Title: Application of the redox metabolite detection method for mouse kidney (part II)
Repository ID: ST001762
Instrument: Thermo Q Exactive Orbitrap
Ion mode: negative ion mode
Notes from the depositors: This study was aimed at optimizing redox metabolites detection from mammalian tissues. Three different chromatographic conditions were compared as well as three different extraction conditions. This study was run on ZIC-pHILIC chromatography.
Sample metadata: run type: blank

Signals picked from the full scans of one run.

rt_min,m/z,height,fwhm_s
16.56,96.977,1.4e5,6
16.56,74.994,1.1e5,219
16.58,91.022,6.9e5,75
16.58,87.009,8.9e4,58
16.66,392.864,9.3e4,3
16.66,238.889,7.3e4,31
16.78,117.929,7.9e5,6
16.78,94.993,6.0e5,48
16.78,96.978,1.5e5,13
16.83,407.902,6.5e4,103
16.88,100.986,8.1e5,7
16.88,96.977,1.5e5,33
16.91,117.929,7.3e5,7
16.91,143.108,5.2e5,6
16.93,73.030,2.7e5,67
17.03,84.009,7.6e5,10
17.03,94.993,6.4e5,13
17.03,224.083,6.0e4,3
17.06,94.981,3.9e6,181
17.08,143.108,6.1e5,36
17.11,100.986,8.2e5,13
17.11,112.986,6.3e4,18
17.13,90.971,5.6e5,7
17.16,117.929,7.2e5,25
17.16,76.970,2.8e5,73
17.33,90.971,5.7e5,15
17.33,328.925,5.2e5,224
17.33,406.903,2.8e5,189
17.33,314.886,2.5e5,224
17.43,84.009,1.1e6,7
17.46,100.986,7.5e5,9
17.46,94.993,6.6e5,9
17.48,96.977,1.4e5,22
17.51,116.929,5.8e6,60
17.58,84.009,1.0e6,15
17.58,329.925,1.0e5,103
17.68,332.897,9.5e4,145
17.71,156.908,1.9e5,40
17.78,117.929,5.3e5,6
17.81,143.108,5.8e5,6
17.81,281.249,1.2e5,6
17.81,160.910,7.5e4,28
17.81,158.909,7.1e4,34
17.81,251.947,6.7e4,55
17.81,330.922,6.5e4,18
17.88,94.993,7.8e5,12
17.88,143.108,5.4e5,6
17.88,109.041,1.3e5,4
17.91,354.879,1.8e5,193
17.96,84.009,6.1e5,7
17.96,154.947,1.1e5,55
17.96,235.954,6.7e4,12
17.98,117.929,5.1e5,19
18.03,143.108,5.9e5,7
18.08,94.993,7.6e5,16
18.08,250.948,5.3e5,204
18.08,75.009,1.2e5,124
18.08,96.977,1.2e5,25
18.11,91.022,6.7e5,12
18.11,143.108,6.0e5,21
18.18,100.986,7.5e5,7
18.26,100.986,8.1e5,7
18.26,140.966,1.0e5,70
18.28,96.977,1.3e5,6
18.31,117.929,4.6e5,9
18.33,90.971,5.7e5,31
18.38,73.029,2.9e5,165
18.38,96.977,1.5e5,16
18.43,410.836,6.3e4,19
18.48,120.972,2.8e5,139
18.51,100.986,8.7e5,9
18.51,91.022,6.3e5,7
18.51,143.108,5.8e5,12
18.51,122.968,5.3e5,37
18.53,168.961,6.4e4,112
18.63,91.022,6.5e5,7
18.63,90.971,5.1e5,21
18.71,100.986,9.6e5,9
18.73,94.993,8.8e5,11
18.73,143.108,5.7e5,15
18.73,122.968,5.6e5,13
18.83,336.868,9.4e4,97
18.88,122.968,6.7e5,15
18.88,115.076,4.2e5,106
18.91,94.993,8.5e5,7
18.93,84.009,6.0e5,7
18.93,154.960,1.6e5,199
19.06,140.978,3.1e5,404
19.08,143.108,5.6e5,10
19.11,100.986,1.2e6,16
19.11,91.022,5.9e5,10
19.21,84.009,6.9e5,7
19.26,94.993,9.0e5,7
19.26,122.968,7.8e5,13
19.26,166.054,1.2e5,24
19.26,109.041,8.2e4,6
19.28,96.977,1.2e5,54
19.31,342.874,6.2e4,6
19.33,91.022,6.3e5,13
19.36,352.870,6.2e4,7
19.41,500.815,5.9e4,48
19.43,143.108,6.1e5,21
19.43,115.076,3.9e5,58
19.43,138.020,7.2e4,30
19.48,100.986,1.9e6,18
19.51,140.978,5.2e5,27
19.51,90.971,4.6e5,18
19.51,281.249,8.3e4,3
19.53,94.993,9.2e5,9
19.56,75.009,1.1e5,60
19.58,300.917,1.0e5,49
19.61,94.993,8.5e5,6
19.66,84.009,6.2e5,24
19.66,140.978,5.8e5,6
19.66,146.966,3.8e5,94
19.66,312.914,2.6e5,49
19.66,268.924,2.5e5,49
19.66,96.977,1.3e5,10
19.66,434.843,1.2e5,48
19.68,291.895,1.3e5,30
19.68,416.842,1.0e5,49
19.68,306.922,9.6e4,39
19.68,364.874,8.7e4,24
19.68,367.882,8.5e4,28
19.68,355.879,8.2e4,30
19.71,350.870,1.2e5,74
19.72,334.896,7.1e5,48
19.73,100.986,2.3e6,16
19.73,90.971,4.7e5,52
19.73,166.957,1.7e5,55
19.73,506.832,1.4e5,34
19.73,344.878,1.0e5,21
19.73,612.799,9.7e4,25
19.73,482.825,6.5e4,58
19.76,122.968,1.1e6,51
19.76,140.978,5.5e5,12
19.76,352.894,6.6e4,21
19.76,546.824,6.5e4,33
19.78,440.861,2.3e5,34
19.78,266.929,1.6e5,48
19.78,397.860,9.8e4,4
19.78,311.891,8.9e4,29
19.81,294.904,6.4e5,53
19.81,382.866,8.9e4,48
19.81,388.865,7.4e4,21
19.82,400.868,5.3e5,45
19.83,347.886,1.3e5,27
19.86,394.851,1.7e5,52
19.86,101.981,9.1e4,46
19.86,448.837,7.9e4,27
19.86,368.871,6.8e4,19
19.88,100.986,2.2e6,7
19.88,228.932,1.4e6,63
19.88,372.894,8.0e4,25
19.98,91.022,6.3e5,15
20.03,143.108,5.6e5,33
20.10,100.986,1.7e6,6
20.10,166.054,1.2e5,37
20.13,232.925,7.8e4,4
20.15,94.993,8.7e5,12
20.15,96.977,1.2e5,52
20.23,94.981,3.2e6,39
20.25,84.009,7.0e5,11
20.30,94.993,9.5e5,9
20.30,91.022,7.0e5,20
20.35,122.968,6.9e5,32
20.35,109.041,1.3e5,6
20.35,281.249,6.7e4,6
20.38,143.108,5.4e5,6
20.38,140.978,3.8e5,6
20.50,143.108,5.6e5,9
20.53,140.978,3.6e5,15
20.58,84.009,5.8e5,7
20.63,91.022,6.7e5,10
20.65,90.971,5.3e5,14
20.68,94.981,3.1e6,12
20.70,91.022,6.7e5,8
20.70,96.977,1.2e5,23
20.70,83.025,1.0e5,5
20.70,109.041,9.4e4,6
20.88,121.029,4.0e5,54
20.90,91.022,6.4e5,9
20.90,90.971,5.0e5,12
20.93,122.968,5.5e5,7
